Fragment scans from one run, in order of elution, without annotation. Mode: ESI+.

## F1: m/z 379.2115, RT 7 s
98.970[3], 149.015[10], 154.924[7], 172.932[13], 196.932[6], 214.941[100], 232.951[20], 256.951[25], 256.986[7], 257.953[2], 258.939[21], 274.958[9], 274.995[13], 276.949[11], 318.986[5], 336.992[2]

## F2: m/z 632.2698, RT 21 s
189.091[2], 273.107[5], 299.084[7], 299.123[3], 315.115[9], 360.949[3], 425.108[16], 446.179[4], 514.183[2], 572.193[3], 597.202[2], 614.202[5], 615.210[100]

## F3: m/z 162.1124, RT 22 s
58.064[14], 59.074[10], 60.079[41], 85.025[20], 102.086[36], 103.033[38], 119.018[2], 120.961[100]

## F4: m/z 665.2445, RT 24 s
218.943[11], 233.092[11], 262.922[13], 278.901[13], 315.097[22], 315.134[40], 333.106[34], 402.893[11], 500.863[24], 511.199[13], 528.201[10], 529.206[48], 566.922[16], 587.220[15], 605.239[36], 629.219[26], 647.229[30], 665.249[100]

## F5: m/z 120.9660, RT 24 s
61.038[56], 61.064[100], 77.041[13], 79.985[39], 79.993[13]

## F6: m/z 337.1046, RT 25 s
96.925[3], 112.896[15], 114.892[19], 136.938[6], 138.939[11], 140.935[3], 178.870[4], 202.960[3], 218.940[3], 236.919[9], 238.891[4], 238.915[9], 254.853[20], 254.974[3], 276.889[3], 277.015[4], 278.900[3], 337.106[100]

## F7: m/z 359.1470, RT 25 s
96.922[5], 104.990[1], 112.896[42], 136.939[6], 195.040[2], 218.945[3], 219.022[1], 260.927[12], 271.141[2], 276.902[48], 277.067[3], 299.137[7], 342.099[2], 359.147[100]

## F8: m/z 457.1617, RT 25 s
112.895[60], 136.940[20], 144.927[2], 211.009[4], 218.943[7], 234.913[3], 276.903[34], 292.876[100], 293.014[4], 300.945[8], 316.931[4], 358.980[3], 359.142[2], 374.879[3], 375.011[3], 375.070[3], 396.987[2], 457.163[44]

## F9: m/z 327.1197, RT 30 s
98.981[8], 98.999[4], 152.056[2], 153.075[2], 160.899[11], 215.017[30], 245.031[31], 245.045[12], 251.051[15], 264.897[6], 267.073[29], 327.116[100]

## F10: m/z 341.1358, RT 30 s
96.925[1], 114.894[1], 152.058[2], 158.995[3], 160.898[2], 176.874[4], 195.096[1], 229.039[3], 236.947[3], 243.013[2], 278.957[2], 281.040[2], 283.056[2], 341.135[100]

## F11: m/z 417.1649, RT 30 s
119.092[4], 120.091[2], 136.939[4], 176.879[9], 265.108[3], 335.127[3], 356.931[6], 417.164[100]

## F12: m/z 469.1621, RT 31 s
160.903[2], 364.937[13], 388.194[7], 395.108[10], 409.091[3], 451.163[11], 452.165[31], 469.167[100]

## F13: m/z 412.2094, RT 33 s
57.034[1], 81.074[3], 131.048[2], 149.034[9], 155.107[20], 167.023[9], 185.045[7], 227.082[29], 229.143[11], 359.249[7], 412.210[100]

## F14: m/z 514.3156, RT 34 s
55.056[1], 83.087[2], 100.114[20], 119.086[11], 124.992[2], 135.080[3], 135.087[1], 281.136[3], 295.119[4], 415.213[23], 438.188[1], 443.318[1], 454.162[6], 461.316[1], 472.166[1], 497.278[2], 497.334[1], 514.317[100]

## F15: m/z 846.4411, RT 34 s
119.086[13], 135.080[4], 281.138[8], 415.211[100], 432.238[41], 846.441[14]

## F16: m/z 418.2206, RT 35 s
91.053[6], 119.048[8], 119.086[73], 120.089[50], 121.092[18], 122.095[3], 129.052[8], 133.068[3], 135.079[7], 136.086[6], 187.107[3], 191.102[5], 201.112[4], 251.127[4], 298.119[6], 383.149[5], 401.211[10], 418.217[100]

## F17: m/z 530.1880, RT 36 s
162.088[3], 254.081[6], 295.110[8], 296.091[6], 323.111[3], 324.097[2], 341.113[64], 342.108[9], 395.132[2], 409.143[4], 454.165[5], 471.154[2], 484.182[4], 512.187[21], 530.195[100]

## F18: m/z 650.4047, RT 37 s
119.085[11], 135.076[3], 219.174[83], 236.099[2], 236.159[3], 281.138[8], 415.214[40], 432.231[9], 432.250[8], 437.199[5], 453.167[3], 590.089[5], 633.181[11], 633.255[2], 650.402[100]

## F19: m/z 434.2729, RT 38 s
107.086[5], 108.089[2], 119.085[47], 120.089[31], 121.092[8], 135.080[18], 136.084[13], 137.086[5], 281.138[2], 282.141[5], 283.142[7], 416.213[4], 417.217[100]

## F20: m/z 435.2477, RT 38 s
117.010[4], 119.085[30], 120.088[30], 121.091[8], 135.079[12], 136.083[10], 137.086[7], 147.020[3], 165.032[7], 183.041[9], 229.002[18], 282.144[2], 283.146[5], 284.146[4], 379.106[5], 417.217[5], 418.219[100], 435.245[14]

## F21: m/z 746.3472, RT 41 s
119.085[12], 135.079[4], 281.141[7], 415.211[100], 432.237[49], 746.353[4]

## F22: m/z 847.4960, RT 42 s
119.086[16], 120.089[5], 135.080[5], 281.138[10], 282.141[5], 295.118[3], 415.211[100], 416.215[95], 432.237[41], 433.242[41]

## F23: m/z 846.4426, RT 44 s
119.086[13], 135.081[4], 281.139[10], 295.118[3], 397.200[3], 415.210[100], 432.237[41], 846.440[12]

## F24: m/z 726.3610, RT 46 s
117.073[3], 119.085[10], 135.081[3], 227.070[10], 281.144[4], 312.159[100], 415.211[60], 432.235[20], 453.176[4], 454.157[3], 455.179[6], 456.176[3]

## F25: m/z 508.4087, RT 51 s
205.159[8], 223.169[29], 249.186[16], 251.199[8], 339.258[7], 341.253[9], 403.354[20], 413.343[14], 427.363[8], 437.340[30], 449.151[31], 452.159[10], 452.176[15], 455.354[36], 473.365[100], 491.187[14], 491.352[10], 491.374[38]

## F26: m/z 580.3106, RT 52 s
88.113[14], 267.137[2], 415.211[1], 451.154[13], 508.337[5], 520.178[4], 563.263[5], 580.318[100]

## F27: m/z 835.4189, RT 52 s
287.150[3], 420.207[2], 421.217[100], 437.192[14], 439.232[4], 835.418[29]

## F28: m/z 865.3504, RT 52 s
415.220[3], 434.178[3], 437.184[8], 450.205[3], 451.148[47], 451.190[5], 451.214[16], 453.165[100]

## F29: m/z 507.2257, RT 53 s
165.033[4], 227.138[3], 331.129[27], 339.254[13], 377.091[5], 377.103[5], 387.192[9], 395.108[26], 402.924[3], 425.161[17], 433.155[16], 447.133[5], 447.165[3], 451.166[100], 472.356[4], 489.170[12], 489.364[4], 507.229[4]

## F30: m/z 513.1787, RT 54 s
124.992[2], 185.012[3], 229.052[3], 233.047[6], 245.037[8], 247.063[4], 251.058[2], 275.060[4], 289.075[3], 319.085[9], 379.108[11], 397.122[3], 423.155[2], 453.158[59], 457.177[4], 471.172[3], 496.233[2], 513.182[100]

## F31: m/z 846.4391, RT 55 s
119.086[11], 135.080[3], 281.138[8], 415.211[100], 432.239[29], 846.442[11]

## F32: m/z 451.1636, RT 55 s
117.007[2], 119.087[4], 120.089[5], 165.030[5], 175.017[7], 181.023[2], 231.078[3], 275.068[4], 313.124[3], 321.032[4], 331.130[27], 339.038[5], 377.094[13], 387.191[14], 395.103[34], 433.152[15], 434.176[13], 451.162[100]

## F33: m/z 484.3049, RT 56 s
83.084[5], 88.113[84], 175.146[8], 273.255[5], 277.230[8], 333.281[7], 371.328[8], 385.340[11], 389.334[7], 389.348[20], 395.327[7], 403.357[42], 413.341[47], 431.352[90], 449.361[54], 467.343[10], 467.373[58], 484.308[100]

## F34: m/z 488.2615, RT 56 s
69.035[4], 74.099[12], 107.090[9], 119.087[77], 133.064[31], 135.082[23], 147.116[16], 411.174[18], 411.194[82], 453.232[100]

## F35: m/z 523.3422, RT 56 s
260.991[5], 337.022[6], 338.029[8], 393.090[17], 394.091[32], 449.151[19], 450.152[100], 506.217[10], 523.336[40]

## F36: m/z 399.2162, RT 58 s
119.085[100], 133.063[7], 133.077[2], 135.081[2], 147.076[12], 175.058[7], 175.065[11], 199.088[4], 220.127[19], 235.152[27], 256.966[19], 299.156[9], 338.963[26], 343.131[18], 343.172[7], 348.026[4], 356.982[4], 399.217[45]

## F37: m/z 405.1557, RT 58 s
134.069[2], 175.012[14], 227.048[8], 231.075[3], 293.038[28], 300.928[7], 349.098[100], 405.159[63]

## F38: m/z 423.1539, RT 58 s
175.018[30], 214.988[25], 257.000[36], 350.100[100], 405.149[45], 406.171[91]

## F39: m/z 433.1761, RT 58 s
91.057[3], 107.084[9], 117.067[3], 119.086[58], 120.090[18], 133.063[8], 134.070[8], 135.082[17], 136.084[13], 147.067[3], 240.068[2], 264.129[2], 281.138[12], 282.140[14], 398.203[3], 415.208[17], 416.215[100], 433.180[17]

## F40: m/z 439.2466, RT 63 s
88.112[5], 119.085[100], 133.064[18], 163.148[3], 214.954[22], 256.959[4], 256.971[4], 258.950[24], 261.113[39], 263.130[3], 275.015[8], 276.945[4], 305.124[4], 305.190[6], 318.960[7], 319.156[9], 404.266[5], 439.244[75]

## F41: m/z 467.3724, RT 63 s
189.160[7], 277.246[7], 291.236[10], 301.220[7], 315.252[8], 319.264[7], 347.149[14], 387.339[9], 389.343[21], 395.331[13], 403.359[32], 407.159[24], 413.341[65], 414.315[17], 431.354[100], 432.335[11], 449.360[67], 467.369[77]

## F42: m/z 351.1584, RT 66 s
111.078[2], 133.066[5], 193.059[14], 193.067[25], 201.132[5], 203.089[5], 215.088[4], 220.084[3], 221.079[3], 221.101[6], 231.075[5], 233.051[3], 233.066[7], 259.080[15], 259.093[4], 277.086[100], 333.198[7], 333.218[3]

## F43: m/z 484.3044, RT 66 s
88.078[7], 88.113[78], 209.159[6], 279.243[11], 305.244[9], 319.263[16], 337.226[10], 385.344[11], 389.342[17], 395.331[8], 403.353[50], 413.342[53], 421.365[13], 424.140[18], 431.349[100], 449.362[61], 467.373[82], 484.306[58]

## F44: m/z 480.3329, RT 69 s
71.087[7], 89.062[7], 121.066[6], 133.087[8], 177.111[6], 223.060[14], 247.202[6], 281.043[9], 297.083[7], 408.746[27], 420.186[27], 427.333[10], 445.330[8], 463.263[6], 463.330[16], 471.821[30], 478.811[6], 480.337[100]

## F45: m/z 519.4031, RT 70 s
104.109[15], 105.110[25], 125.000[11], 135.087[12], 184.073[100], 185.077[30], 193.162[14], 323.281[29], 336.264[14], 403.355[19], 415.212[16], 416.211[27], 416.221[25], 439.373[16], 484.318[18], 501.315[68], 501.388[47], 519.405[77]

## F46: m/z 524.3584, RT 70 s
71.087[4], 85.104[9], 133.088[13], 177.110[13], 185.075[6], 209.115[9], 235.137[4], 247.202[9], 339.273[17], 387.187[5], 395.117[24], 451.160[38], 452.769[14], 489.348[6], 489.381[9], 507.234[12], 515.848[32], 524.357[100]

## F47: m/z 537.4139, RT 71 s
223.170[7], 277.217[7], 278.222[20], 317.173[10], 341.281[8], 391.358[13], 393.075[8], 397.208[10], 450.146[12], 465.370[13], 466.369[12], 477.283[16], 483.379[25], 501.390[35], 502.389[35], 519.401[54], 520.400[14], 537.408[100]

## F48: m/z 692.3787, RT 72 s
119.085[3], 149.022[31], 199.114[2], 205.085[22], 207.099[3], 263.127[22], 279.158[93], 296.183[5], 397.199[100], 414.224[5], 692.370[4]

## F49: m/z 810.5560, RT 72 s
263.127[10], 291.230[2], 397.200[100], 414.226[5], 793.528[11], 810.556[95]

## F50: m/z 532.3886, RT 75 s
104.108[1], 121.066[1], 133.084[1], 165.093[1], 177.112[2], 184.077[1], 233.193[2], 244.168[1], 262.177[2], 277.213[4], 321.237[1], 360.286[1], 403.233[4], 473.201[2], 473.224[1], 514.386[2], 515.356[12], 532.393[100]

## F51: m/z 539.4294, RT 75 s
104.108[36], 319.193[32], 319.205[34], 375.249[20], 405.370[20], 467.373[28], 468.386[22], 479.190[42], 479.297[28], 497.299[28], 502.322[29], 502.360[23], 503.404[46], 503.422[29], 504.417[100], 521.412[62], 521.433[35], 539.424[21]

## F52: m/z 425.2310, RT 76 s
69.070[5], 85.030[51], 99.047[12], 133.063[51], 141.089[58], 291.159[100], 291.177[21], 338.968[15], 425.232[33]

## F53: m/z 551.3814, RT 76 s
86.096[25], 104.108[100], 240.097[42], 343.178[21], 343.203[47], 346.022[21], 361.276[43], 387.272[42], 473.191[25], 479.194[96], 491.274[38], 492.261[47], 492.295[66], 498.354[25], 509.312[26], 521.763[26], 521.782[36], 526.328[77]

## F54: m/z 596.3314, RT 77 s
104.108[1], 184.074[55], 200.236[2], 391.301[2], 534.268[2], 596.333[100]

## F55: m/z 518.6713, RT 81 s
88.115[17], 104.109[17], 124.995[20], 184.072[78], 319.192[22], 388.326[18], 421.362[19], 455.184[100], 455.305[94], 464.363[26], 465.290[79], 473.197[60], 483.311[53], 487.766[40], 500.320[20], 501.335[27], 501.392[75], 516.251[21]

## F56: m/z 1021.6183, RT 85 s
184.073[3], 496.341[8], 502.338[8], 520.339[100], 526.344[3], 543.325[3], 544.339[15], 574.222[5], 786.982[3], 787.475[3], 961.463[3], 1021.627[74]

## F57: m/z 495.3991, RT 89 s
104.111[14], 184.077[100], 185.072[12], 195.172[19], 267.149[11], 267.168[78], 375.133[35], 395.355[27], 441.377[43], 454.157[58], 454.174[10], 459.375[29], 477.317[40], 477.397[89], 495.404[30]

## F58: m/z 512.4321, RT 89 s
119.082[8], 161.132[6], 195.139[7], 213.138[7], 317.252[15], 327.199[11], 359.302[8], 367.349[11], 377.338[9], 413.374[5], 417.373[16], 431.385[23], 441.378[54], 459.380[56], 477.368[15], 477.395[38], 477.420[10], 495.401[100]

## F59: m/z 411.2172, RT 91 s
101.037[5], 105.066[5], 119.082[12], 119.087[5], 121.099[8], 133.062[12], 133.100[21], 135.083[8], 147.083[21], 149.029[11], 149.097[29], 149.114[6], 150.027[8], 207.103[16], 221.116[28], 263.129[19], 277.145[29], 411.214[100]

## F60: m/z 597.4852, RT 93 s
104.109[4], 184.072[8], 476.223[3], 479.265[10], 496.336[100], 498.337[3], 518.329[5], 535.273[7], 535.293[19], 535.349[3], 544.390[3], 580.330[8], 597.488[5]

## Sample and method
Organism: Homo sapiens
This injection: material: plasma; clinical group: metabolic syndrome; time: visit 3
Study: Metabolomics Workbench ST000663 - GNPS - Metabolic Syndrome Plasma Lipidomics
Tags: Metabolomics Workbench, ST000663, MS analysis
